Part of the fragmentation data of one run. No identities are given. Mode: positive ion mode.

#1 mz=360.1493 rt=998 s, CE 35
(127.0065, 37)
(144.9297, 28)
(163.0491, 31)
(180.0600, 49)
(198.0358, 67)
(243.0757, 12)
(255.2169, 10)
(258.3262, 29)
(259.0899, 24)
(276.0100, 15)
(276.9616, 41)
(288.8305, 173)
(295.0482, 13)
(296.0667, 30)
(297.0438, 23)
(307.1568, 51)
(323.2162, 34)
(324.0220, 60)
(324.8003, 999)
(341.2995, 150)
(342.2164, 130)
(342.8574, 742)

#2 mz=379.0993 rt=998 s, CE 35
(180.9853, 274)
(203.1310, 93)
(209.0247, 138)
(231.0487, 114)
(243.0095, 139)
(247.1700, 77)
(259.1028, 85)
(262.9491, 106)
(274.2819, 282)
(275.1304, 204)
(280.8120, 129)
(283.9837, 105)
(289.0868, 329)
(291.2784, 102)
(301.0698, 203)
(317.0856, 303)
(319.1771, 100)
(321.2459, 257)
(331.2564, 104)
(332.9753, 306)
(335.2144, 148)
(343.1005, 308)
(348.9660, 159)
(350.8100, 147)
(351.6891, 126)
(360.6976, 999)
(361.3646, 430)
(370.0802, 316)

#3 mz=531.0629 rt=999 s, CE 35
(248.9667, 16)
(277.0781, 108)
(306.9557, 133)
(308.9763, 28)
(322.9746, 10)
(336.8353, 55)
(351.0870, 20)
(369.1190, 85)
(396.9799, 999)

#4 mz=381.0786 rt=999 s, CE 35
(130.0764, 35)
(148.0982, 12)
(201.0618, 194)
(203.0432, 18)
(209.8683, 17)
(219.0734, 189)
(247.0256, 90)
(249.1217, 16)
(262.9089, 18)
(265.1088, 23)
(269.2710, 15)
(272.9305, 17)
(274.9670, 56)
(291.0292, 151)
(297.0087, 13)
(303.0396, 14)
(314.0382, 46)
(319.0836, 304)
(323.3497, 36)
(335.3345, 62)
(337.1364, 127)
(345.0622, 323)
(351.1884, 21)
(363.0545, 999)
(365.1223, 44)
(376.3280, 24)

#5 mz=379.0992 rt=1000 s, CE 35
(181.0041, 461)
(198.9637, 65)
(237.0175, 145)
(246.1148, 76)
(246.9604, 101)
(254.7921, 100)
(261.0040, 136)
(262.9552, 265)
(274.0784, 102)
(275.2385, 222)
(277.0305, 148)
(287.8725, 353)
(288.8261, 481)
(289.6909, 119)
(290.9919, 402)
(298.0300, 89)
(307.0553, 78)
(312.0878, 65)
(313.0483, 110)
(316.9572, 138)
(319.0999, 344)
(332.0640, 195)
(332.9019, 123)
(343.0120, 245)
(351.0051, 288)
(360.1008, 187)
(361.1702, 999)
(370.2737, 135)

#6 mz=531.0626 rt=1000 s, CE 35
(248.9030, 17)
(277.0770, 96)
(288.9490, 13)
(306.9713, 130)
(309.0391, 18)
(336.7943, 60)
(351.0879, 24)
(369.0483, 76)
(397.0926, 999)

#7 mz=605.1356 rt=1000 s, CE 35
(263.1063, 16)
(306.9125, 20)
(379.2778, 14)
(396.0142, 18)
(397.1650, 999)
(442.9843, 10)
(471.2462, 52)

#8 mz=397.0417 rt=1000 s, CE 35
(199.0011, 19)
(214.9773, 14)
(217.0207, 44)
(226.9782, 23)
(234.7778, 30)
(245.0398, 13)
(247.1332, 17)
(248.9509, 450)
(261.0023, 448)
(262.9543, 600)
(272.9952, 105)
(276.9963, 31)
(279.0006, 24)
(280.8766, 424)
(289.1021, 97)
(290.9990, 33)
(306.9045, 999)
(309.0281, 83)
(315.1322, 26)
(319.0790, 26)
(323.1189, 22)
(333.0757, 46)
(335.1311, 579)
(336.9871, 20)
(351.1190, 480)
(353.1384, 17)
(360.9693, 66)
(379.1191, 660)

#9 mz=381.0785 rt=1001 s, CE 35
(129.9885, 24)
(157.0843, 10)
(169.9273, 17)
(201.0246, 223)
(219.0706, 260)
(247.1651, 52)
(249.1732, 15)
(264.9201, 18)
(267.3163, 17)
(275.0044, 106)
(276.2898, 11)
(277.1579, 12)
(286.1172, 10)
(288.9082, 30)
(290.8289, 167)
(293.1665, 12)
(302.7915, 15)
(316.6937, 11)
(319.0756, 369)
(334.1352, 14)
(335.3920, 98)
(336.1736, 84)
(337.1140, 155)
(345.0723, 214)
(352.1350, 25)
(363.1132, 999)
(365.0424, 10)
(371.9366, 22)

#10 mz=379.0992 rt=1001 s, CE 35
(150.1186, 84)
(181.0865, 75)
(197.8361, 66)
(216.1560, 61)
(224.2109, 65)
(231.0089, 164)
(243.1351, 145)
(244.9622, 144)
(252.0194, 79)
(254.8277, 211)
(263.1325, 154)
(272.1810, 74)
(273.0099, 92)
(275.0547, 192)
(277.1604, 118)
(281.0059, 203)
(289.0689, 631)
(306.9086, 74)
(313.3524, 71)
(317.0771, 158)
(319.0538, 108)
(321.0280, 106)
(331.2330, 222)
(332.2045, 58)
(333.1307, 216)
(335.0346, 80)
(360.3781, 533)
(361.2462, 999)

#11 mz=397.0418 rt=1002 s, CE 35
(199.0023, 15)
(217.0752, 41)
(226.7649, 18)
(235.0671, 23)
(245.1353, 20)
(247.0318, 15)
(249.0146, 506)
(260.9771, 469)
(263.0376, 674)
(272.9190, 120)
(276.9608, 38)
(278.9779, 34)
(280.9361, 465)
(288.9477, 94)
(290.8536, 39)
(306.8839, 999)
(308.9737, 98)
(314.9501, 32)
(319.0561, 23)
(323.0035, 18)
(333.0339, 53)
(335.0494, 717)
(336.9194, 34)
(351.0724, 523)
(353.1234, 18)
(360.2830, 17)
(360.8969, 68)
(379.0325, 794)

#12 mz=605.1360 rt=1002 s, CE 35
(351.0386, 14)
(379.1057, 14)
(395.9523, 17)
(397.0518, 999)
(471.1485, 72)

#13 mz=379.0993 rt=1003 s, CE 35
(157.8829, 36)
(171.1264, 37)
(181.0875, 217)
(230.9916, 46)
(235.2734, 37)
(243.1668, 67)
(245.9492, 49)
(250.2582, 62)
(263.0195, 100)
(266.0236, 41)
(274.1726, 61)
(276.9698, 105)
(281.0549, 37)
(281.9833, 80)
(289.1744, 135)
(301.0968, 34)
(306.6985, 53)
(313.0525, 67)
(317.0751, 59)
(319.1884, 131)
(325.1094, 39)
(331.1276, 40)
(333.0860, 221)
(335.3033, 62)
(340.9919, 40)
(343.3244, 83)
(349.2948, 36)
(361.0910, 999)

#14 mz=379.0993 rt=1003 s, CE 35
(130.1230, 15)
(201.0497, 168)
(219.0070, 156)
(247.0665, 75)
(254.8893, 11)
(265.0244, 21)
(275.1058, 78)
(276.8891, 12)
(289.2201, 25)
(290.0168, 11)
(291.0139, 167)
(293.3410, 22)
(319.0687, 280)
(321.0800, 31)
(334.9613, 49)
(337.0782, 110)
(344.4175, 19)
(345.1119, 233)
(363.0758, 999)
(371.4303, 37)

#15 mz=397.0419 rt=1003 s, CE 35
(186.9948, 12)
(203.0485, 16)
(216.9975, 27)
(235.0318, 22)
(245.0402, 29)
(247.0082, 20)
(249.0428, 482)
(261.0499, 484)
(262.9421, 636)
(273.0225, 121)
(277.1174, 18)
(278.8604, 41)
(280.8934, 483)
(289.0865, 89)
(290.9729, 38)
(306.9264, 999)
(308.9161, 103)
(315.0258, 34)
(319.1359, 22)
(323.1042, 24)
(333.0845, 33)
(335.0446, 663)
(337.0503, 25)
(351.0272, 596)
(353.1146, 15)
(361.0527, 54)
(366.0769, 12)
(379.0702, 756)

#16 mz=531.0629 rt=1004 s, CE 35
(249.0309, 10)
(277.0405, 99)
(289.0174, 13)
(306.9940, 97)
(309.0842, 12)
(336.8868, 48)
(351.0686, 27)
(369.0476, 71)
(397.0734, 999)

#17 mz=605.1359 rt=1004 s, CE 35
(306.9193, 13)
(335.1821, 12)
(379.0818, 17)
(397.1382, 999)
(471.2663, 52)
(587.2607, 12)

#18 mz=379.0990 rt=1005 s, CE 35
(181.0807, 262)
(200.9216, 71)
(211.2477, 70)
(234.9600, 99)
(246.1719, 88)
(248.9745, 85)
(266.1885, 66)
(266.9594, 58)
(272.1305, 150)
(274.2173, 243)
(277.0142, 208)
(288.9578, 61)
(291.3055, 154)
(301.0546, 83)
(306.7543, 316)
(314.9442, 90)
(316.8513, 137)
(318.9847, 90)
(321.0004, 196)
(330.9348, 93)
(333.1770, 347)
(334.0642, 58)
(334.9877, 83)
(343.0128, 66)
(349.3112, 58)
(351.2416, 95)
(359.9480, 148)
(361.1684, 999)

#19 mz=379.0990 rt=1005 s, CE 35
(201.0573, 275)
(218.9898, 180)
(245.1842, 22)
(247.0498, 93)
(249.0778, 20)
(263.1902, 12)
(265.0588, 41)
(275.0457, 96)
(291.1009, 104)
(293.0607, 24)
(314.2075, 47)
(319.1394, 384)
(328.2404, 25)
(335.2357, 27)
(336.0743, 31)
(337.1143, 92)
(344.9993, 238)
(353.0439, 35)
(362.9907, 999)
(365.1188, 10)

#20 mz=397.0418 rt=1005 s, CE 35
(187.0529, 21)
(199.0033, 28)
(202.9754, 19)
(216.9245, 31)
(227.0167, 21)
(234.8242, 27)
(244.9447, 33)
(247.0111, 23)
(249.0316, 481)
(260.9832, 534)
(263.0475, 602)
(272.9967, 123)
(277.0426, 32)
(278.8958, 32)
(280.9045, 466)
(289.0704, 118)
(290.9324, 44)
(306.9218, 999)
(309.0421, 133)
(318.9216, 17)
(323.1313, 21)
(332.9734, 42)
(335.0292, 681)
(337.1091, 17)
(351.0135, 585)
(353.1127, 26)
(360.9551, 99)
(379.0081, 791)

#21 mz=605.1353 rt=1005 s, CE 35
(249.0508, 12)
(263.1160, 15)
(335.0422, 13)
(378.9323, 12)
(397.1146, 999)
(471.1797, 60)

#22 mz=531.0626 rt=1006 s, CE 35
(277.0288, 103)
(288.9427, 17)
(306.8798, 108)
(309.0697, 23)
(336.7238, 61)
(351.0707, 28)
(369.0092, 87)
(396.9923, 999)

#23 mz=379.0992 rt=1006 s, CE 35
(137.1129, 54)
(181.0794, 448)
(201.9640, 54)
(215.9076, 115)
(230.9780, 69)
(243.1693, 80)
(245.1541, 100)
(273.2113, 55)
(275.0907, 69)
(277.1241, 76)
(282.0053, 134)
(288.8170, 224)
(291.0388, 58)
(299.1400, 96)
(301.0330, 132)
(306.8854, 74)
(312.8987, 132)
(314.1146, 76)
(317.1207, 132)
(318.9691, 103)
(333.1469, 73)
(335.2322, 145)
(343.0908, 82)
(349.2337, 133)
(350.9799, 77)
(356.3202, 124)
(359.9194, 300)
(360.9520, 999)

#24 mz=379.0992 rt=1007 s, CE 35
(130.0245, 15)
(201.0129, 164)
(219.0530, 160)
(234.0022, 15)
(247.1328, 89)
(249.0879, 14)
(250.9733, 12)
(264.8593, 13)
(275.1418, 43)
(277.0320, 13)
(290.1601, 26)
(291.0551, 112)
(319.0621, 304)
(320.9294, 14)
(334.8568, 19)
(336.0493, 32)
(337.0292, 43)
(345.0822, 163)
(350.1859, 10)
(361.3324, 11)
(362.9628, 999)

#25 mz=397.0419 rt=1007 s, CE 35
(198.8711, 11)
(217.0675, 29)
(226.9121, 17)
(245.0613, 14)
(246.9219, 15)
(249.0124, 452)
(261.0362, 484)
(262.9407, 596)
(272.9025, 103)
(277.1048, 15)
(278.9963, 38)
(280.9812, 458)
(285.0005, 15)
(289.0944, 93)
(291.0952, 39)
(304.9778, 13)
(306.8660, 999)
(309.0444, 84)
(315.0039, 25)
(319.0621, 15)
(323.0353, 30)
(333.0107, 37)
(335.0515, 639)
(336.9166, 25)
(351.1121, 542)
(360.7790, 84)
(366.2423, 10)
(378.9532, 850)

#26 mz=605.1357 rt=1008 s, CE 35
(335.1788, 10)
(350.9426, 12)
(397.0592, 999)
(471.1929, 58)

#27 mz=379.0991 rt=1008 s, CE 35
(139.0756, 102)
(147.9274, 94)
(179.9248, 104)
(181.2105, 132)
(215.0678, 114)
(230.9075, 84)
(235.1332, 157)
(243.0898, 144)
(245.1407, 212)
(247.1477, 129)
(255.1183, 93)
(274.7169, 112)
(276.2356, 122)
(277.1475, 143)
(282.9372, 96)
(289.0385, 574)
(291.1959, 178)
(301.1982, 156)
(305.3014, 108)
(306.7498, 219)
(312.7679, 183)
(316.8863, 332)
(331.1442, 119)
(332.7962, 322)
(348.9858, 151)
(350.8548, 136)
(360.1344, 135)
(361.1519, 999)

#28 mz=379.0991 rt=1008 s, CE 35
(130.1729, 38)
(200.9866, 186)
(219.0724, 173)
(232.9478, 12)
(246.9859, 84)
(251.1837, 43)
(254.0309, 10)
(264.8538, 14)
(274.9601, 39)
(277.1464, 25)
(289.2156, 18)
(290.9786, 189)
(293.1769, 26)
(301.1416, 14)
(317.0312, 10)
(319.1325, 261)
(320.9690, 28)
(334.9856, 43)
(336.1303, 22)
(337.2744, 34)
(339.6801, 17)
(344.3865, 28)
(345.1024, 174)
(362.3930, 90)
(363.0995, 999)

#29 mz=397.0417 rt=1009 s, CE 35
(199.0097, 18)
(216.9933, 30)
(235.0311, 34)
(245.0838, 34)
(247.0563, 16)
(249.0331, 453)
(261.0405, 500)
(262.9542, 602)
(272.9310, 99)
(276.9433, 45)
(279.0954, 17)
(280.3375, 41)
(280.9971, 387)
(288.9990, 85)
(290.9449, 43)
(306.9217, 999)
(309.0673, 86)
(315.0327, 42)
(319.0846, 15)
(323.1458, 13)
(333.0732, 48)
(335.0466, 664)
(337.0668, 27)
(351.1559, 442)
(352.9024, 17)
(360.9638, 68)
(366.2790, 18)
(378.9941, 783)

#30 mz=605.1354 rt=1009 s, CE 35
(280.8630, 11)
(306.8369, 11)
(379.0401, 11)
(397.0363, 999)
(471.1318, 42)

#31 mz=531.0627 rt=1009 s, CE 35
(277.0480, 91)
(289.0519, 13)
(306.9326, 122)
(309.1240, 22)
(322.9824, 11)
(336.7900, 69)
(351.0402, 33)
(369.0720, 77)
(395.1544, 12)
(397.0123, 999)

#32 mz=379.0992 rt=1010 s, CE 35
(181.2000, 599)
(189.0888, 122)
(192.0722, 175)
(216.1593, 154)
(216.9466, 114)
(230.9514, 151)
(242.9403, 152)
(254.9788, 310)
(263.0463, 156)
(272.9140, 81)
(274.2776, 243)
(276.9963, 187)
(279.0646, 106)
(280.8479, 197)
(288.1060, 138)
(289.0034, 602)
(291.0538, 369)
(300.9598, 165)
(304.9987, 151)
(307.0739, 179)
(313.0245, 85)
(321.0663, 120)
(322.9714, 88)
(330.8949, 87)
(333.1122, 500)
(343.3699, 86)
(351.0771, 88)
(361.2068, 999)

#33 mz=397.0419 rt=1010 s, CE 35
(174.9542, 18)
(198.9213, 21)
(216.9656, 35)
(226.9492, 16)
(235.0067, 26)
(245.0497, 24)
(247.0232, 16)
(248.9488, 558)
(260.9877, 474)
(262.9919, 628)
(273.0267, 93)
(276.8160, 31)
(278.7888, 30)
(280.9789, 467)
(285.1080, 16)
(289.0971, 99)
(291.0206, 36)
(306.9412, 999)
(308.9006, 89)
(315.1107, 33)
(323.0528, 23)
(333.0193, 47)
(335.0263, 681)
(336.9585, 30)
(351.0049, 559)
(353.0625, 15)
(360.9167, 80)
(379.0018, 812)

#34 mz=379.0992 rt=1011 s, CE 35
(130.0119, 18)
(181.0119, 12)
(201.0534, 137)
(219.0358, 178)
(232.9488, 11)
(247.0265, 110)
(248.9697, 19)
(251.1736, 12)
(257.3179, 10)
(265.0158, 28)
(274.9230, 44)
(276.9434, 25)
(290.1765, 48)
(291.1219, 151)
(313.9785, 13)
(319.1580, 283)
(321.1480, 13)
(322.8461, 15)
(323.9434, 26)
(327.2512, 12)
(335.1527, 18)
(335.8357, 21)
(337.0330, 70)
(344.9446, 179)
(351.0753, 12)
(356.9596, 11)
(357.7293, 16)
(363.0701, 999)

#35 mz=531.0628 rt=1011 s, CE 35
(249.0425, 18)
(276.9675, 110)
(288.9472, 13)
(306.9405, 144)
(309.0179, 30)
(336.8851, 56)
(351.0640, 42)
(369.0842, 94)
(396.4617, 121)
(397.1273, 999)

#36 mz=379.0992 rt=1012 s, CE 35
(180.8153, 359)
(214.9801, 111)
(216.9761, 108)
(228.9988, 126)
(231.0476, 183)
(235.0781, 75)
(242.9949, 290)
(247.2699, 151)
(263.0959, 70)
(273.0944, 144)
(274.3317, 236)
(277.0455, 176)
(288.9816, 747)
(297.1898, 75)
(298.3366, 78)
(312.3890, 209)
(313.1207, 135)
(317.0631, 896)
(318.0254, 88)
(319.2726, 344)
(325.1954, 156)
(330.9402, 159)
(333.1318, 563)
(335.0944, 104)
(343.1586, 112)
(351.1610, 230)
(360.2587, 383)
(361.2170, 999)

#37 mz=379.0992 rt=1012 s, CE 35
(129.8972, 15)
(200.9897, 175)
(218.9903, 112)
(247.1218, 87)
(251.0573, 10)
(262.8658, 16)
(264.9092, 39)
(270.0488, 16)
(272.7141, 12)
(275.0342, 39)
(277.1729, 29)
(287.0832, 10)
(291.0443, 59)
(292.8238, 16)
(301.1537, 12)
(317.0223, 15)
(319.0626, 227)
(320.9862, 41)
(335.0365, 39)
(336.2192, 14)
(337.1048, 65)
(344.9949, 274)
(363.0564, 999)

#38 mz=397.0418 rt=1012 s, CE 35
(186.9822, 14)
(199.0459, 13)
(217.0225, 33)
(234.9557, 14)
(243.0497, 12)
(245.0707, 20)
(246.9280, 11)
(248.9478, 476)
(260.9378, 451)
(262.9607, 520)
(273.0263, 114)
(277.1081, 27)
(279.0715, 17)
(281.0208, 426)
(289.0854, 77)
(291.1480, 24)
(305.0765, 14)
(306.9049, 999)
(309.0580, 74)
(315.0650, 29)
(319.1411, 13)
(323.0042, 19)
(333.0862, 63)
(335.0586, 598)
(337.0425, 16)
(351.1837, 420)
(360.7358, 85)
(378.9839, 794)

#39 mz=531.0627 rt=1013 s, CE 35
(277.0270, 110)
(288.9101, 14)
(306.9606, 121)
(308.9385, 22)
(323.1287, 13)
(336.7908, 52)
(351.0001, 30)
(368.9566, 89)
(397.0779, 999)
(512.8767, 14)

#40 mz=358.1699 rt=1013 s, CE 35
(115.0309, 61)
(132.9999, 11)
(150.0118, 24)
(162.9685, 33)
(208.9109, 111)
(225.9139, 58)
(229.1830, 14)
(241.1068, 17)
(257.1736, 15)
(259.0420, 200)
(277.0484, 16)
(293.3320, 23)
(294.8589, 999)
(296.2349, 25)
(312.2089, 22)
(314.2006, 13)
(349.6501, 12)

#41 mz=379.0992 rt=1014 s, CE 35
(181.0067, 280)
(195.1434, 97)
(216.2762, 78)
(231.0894, 118)
(243.0222, 96)
(245.1083, 103)
(254.7253, 61)
(272.9866, 73)
(275.3064, 87)
(276.2355, 65)
(277.0099, 155)
(288.9957, 103)
(289.9610, 59)
(291.0181, 227)
(313.2364, 104)
(316.9084, 110)
(318.9064, 71)
(331.1543, 95)
(332.3510, 84)
(333.1395, 243)
(334.0305, 59)
(336.4095, 70)
(343.3004, 106)
(347.4064, 79)
(349.2751, 62)
(356.9843, 55)
(360.0770, 94)
(361.1071, 999)

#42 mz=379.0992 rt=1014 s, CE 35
(129.9329, 19)
(132.1473, 12)
(161.9898, 21)
(201.0837, 164)
(218.9890, 160)
(244.0934, 15)
(247.1338, 60)
(251.2568, 14)
(264.7538, 15)
(275.0179, 55)
(277.2242, 15)
(290.1403, 40)
(291.0671, 160)
(293.2379, 13)
(293.8604, 15)
(304.8293, 12)
(310.2794, 11)
(316.3799, 46)
(319.0861, 219)
(320.9800, 22)
(331.1587, 13)
(334.0258, 20)
(335.0661, 35)
(336.9998, 140)
(345.0702, 241)
(363.0291, 999)
(364.3270, 21)
(376.8661, 15)

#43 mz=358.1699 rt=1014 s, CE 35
(106.0822, 24)
(115.0250, 103)
(132.9629, 21)
(150.0180, 70)
(163.0538, 39)
(178.8633, 63)
(208.1647, 28)
(208.8971, 187)
(225.9473, 43)
(240.8960, 36)
(258.7480, 454)
(276.9194, 25)
(285.8691, 11)
(295.0878, 999)
(296.3091, 31)
(312.3089, 17)
(314.2433, 25)
(338.2190, 15)

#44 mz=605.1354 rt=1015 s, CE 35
(378.9733, 15)
(397.0374, 999)
(471.1398, 52)
(586.9030, 11)

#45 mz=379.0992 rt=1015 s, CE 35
(180.9579, 543)
(182.1568, 142)
(231.1645, 373)
(234.9444, 219)
(243.0898, 274)
(249.0286, 200)
(257.0399, 117)
(262.8951, 163)
(273.0187, 187)
(275.0342, 240)
(277.0522, 206)
(282.2043, 216)
(282.9323, 132)
(288.0212, 267)
(289.1039, 537)
(290.2537, 230)
(301.2467, 186)
(307.0815, 254)
(313.2839, 186)
(317.0584, 217)
(319.0444, 449)
(321.0211, 131)
(331.1224, 272)
(333.0588, 544)
(335.3003, 127)
(343.0243, 155)
(360.1748, 994)
(361.1583, 999)

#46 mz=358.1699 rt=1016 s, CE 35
(106.0372, 10)
(114.9854, 56)
(149.9720, 22)
(162.9417, 22)
(178.9694, 38)
(208.8264, 146)
(225.8755, 33)
(240.8858, 32)
(258.0014, 64)
(258.7986, 331)
(276.9186, 14)
(294.1277, 125)
(294.9373, 999)
(296.0969, 11)
(312.2623, 30)
(337.7434, 12)
(338.9975, 21)
(340.6725, 746)

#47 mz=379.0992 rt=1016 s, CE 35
(129.9957, 41)
(172.1351, 11)
(200.9931, 144)
(219.0545, 146)
(247.1544, 87)
(251.0803, 13)
(265.1285, 72)
(275.0552, 63)
(277.0810, 20)
(284.0313, 24)
(291.1200, 93)
(300.0900, 17)
(303.1588, 10)
(319.0056, 241)
(321.1356, 16)
(335.0252, 25)
(336.1391, 43)
(337.0121, 81)
(345.0751, 205)
(363.0542, 999)
(371.3576, 20)

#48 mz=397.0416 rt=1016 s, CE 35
(199.1037, 22)
(216.9720, 49)
(245.0501, 20)
(246.9982, 31)
(248.9491, 542)
(260.9561, 460)
(263.0568, 538)
(273.0255, 87)
(277.0090, 26)
(278.9409, 32)
(280.8879, 434)
(284.9736, 19)
(289.0558, 102)
(290.9224, 23)
(293.2258, 19)
(305.1060, 20)
(306.8719, 999)
(309.0484, 112)
(314.9860, 22)
(323.0506, 39)
(332.9367, 58)
(335.1170, 620)
(336.9998, 22)
(351.1494, 512)
(360.2000, 19)
(360.9726, 85)
(367.1747, 18)
(379.0554, 854)

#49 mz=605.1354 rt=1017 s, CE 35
(307.0547, 11)
(395.7443, 29)
(397.1259, 999)
(471.1194, 45)

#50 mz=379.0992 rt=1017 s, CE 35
(181.1304, 446)
(216.1053, 123)
(217.0711, 103)
(226.8701, 161)
(230.8605, 243)
(236.1743, 129)
(243.1228, 341)
(245.0759, 135)
(263.1210, 345)
(273.8889, 127)
(276.8193, 201)
(288.0869, 90)
(289.1808, 228)
(290.7176, 143)
(298.1448, 89)
(300.2854, 87)
(301.0821, 130)
(306.1567, 127)
(314.1531, 246)
(317.0213, 114)
(318.8261, 90)
(323.2125, 119)
(332.2298, 302)
(332.8939, 203)
(346.7298, 219)
(351.2141, 169)
(360.3201, 508)
(361.1648, 999)

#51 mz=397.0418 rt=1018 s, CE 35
(186.9740, 19)
(198.9785, 17)
(217.0052, 32)
(226.8286, 15)
(234.7903, 14)
(247.0598, 16)
(248.9087, 486)
(261.0052, 441)
(262.9662, 572)
(273.0168, 124)
(277.0959, 25)
(278.9315, 33)
(280.8821, 436)
(289.1210, 81)
(290.8576, 23)
(304.9457, 21)
(306.9451, 999)
(309.0536, 84)
(315.0632, 25)
(319.0856, 21)
(333.0391, 47)
(335.0276, 597)
(337.0402, 18)
(351.0996, 539)
(353.2033, 15)
(360.9203, 86)
(366.0729, 21)
(379.0797, 709)

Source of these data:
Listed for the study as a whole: Petroselinum crispum, blank sample
MS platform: LTQ-FT (Thermo Fisher Scientific)
Sample: organism: Petroselinum crispum; cultivar: Paramount; treatment: cultivation shelf grown; tissue: shoot
Dataset: LC-MS analysis of parsley
